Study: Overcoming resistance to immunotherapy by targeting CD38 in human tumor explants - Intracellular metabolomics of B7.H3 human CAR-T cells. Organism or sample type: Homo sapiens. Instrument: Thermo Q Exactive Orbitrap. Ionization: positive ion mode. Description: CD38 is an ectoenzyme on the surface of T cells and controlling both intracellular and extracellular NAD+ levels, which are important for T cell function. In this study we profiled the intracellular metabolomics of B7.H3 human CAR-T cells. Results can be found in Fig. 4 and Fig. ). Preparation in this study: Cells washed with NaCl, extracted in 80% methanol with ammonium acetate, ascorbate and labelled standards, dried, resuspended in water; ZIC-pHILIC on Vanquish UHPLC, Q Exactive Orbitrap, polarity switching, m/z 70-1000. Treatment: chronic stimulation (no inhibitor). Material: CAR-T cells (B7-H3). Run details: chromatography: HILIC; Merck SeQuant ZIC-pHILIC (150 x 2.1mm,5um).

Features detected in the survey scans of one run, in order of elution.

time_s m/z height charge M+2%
116 309.227 5.3e5 - -
116 238.092 3.7e5 - -
116 188.128 3.1e5 - -
116 482.361 3.0e5 - -
116 255.159 3.0e5 - -
116 224.056 2.8e5 - -
116 121.101 2.5e5 - -
116 207.159 2.4e5 - -
116 221.066 2.3e5 - -
116 257.057 2.3e5 - -
116 242.284 2.3e5 - -
118 233.078 1.6e6 - -
118 229.199 4.8e5 - -
118 362.135 4.1e5 - -
118 371.327 3.6e5 - -
118 273.167 3.0e5 - -
119 251.185 2.2e6 1 -
119 314.161 8.4e5 - -
119 249.160 8.1e5 - -
119 250.178 2.6e5 - -
119 517.332 2.4e5 - -
119 402.270 2.4e5 - -
120 380.164 2.2e6 1 -
120 85.076 1.7e6 - -
120 210.149 1.6e6 1 -
120 691.186 1.2e6 - -
120 202.119 5.8e5 - -
120 398.115 5.6e5 - -
120 159.113 5.0e5 - -
120 220.133 4.1e5 - -
120 297.134 3.0e5 - -
120 366.148 2.5e5 - -
121 336.155 2.1e6 1 -
121 307.111 1.2e6 1 -
121 189.069 8.0e5 - -
121 209.092 7.0e5 - -
121 520.333 5.8e5 - -
121 302.114 5.0e5 - -
121 239.175 5.0e5 - -
121 91.054 4.3e5 - -
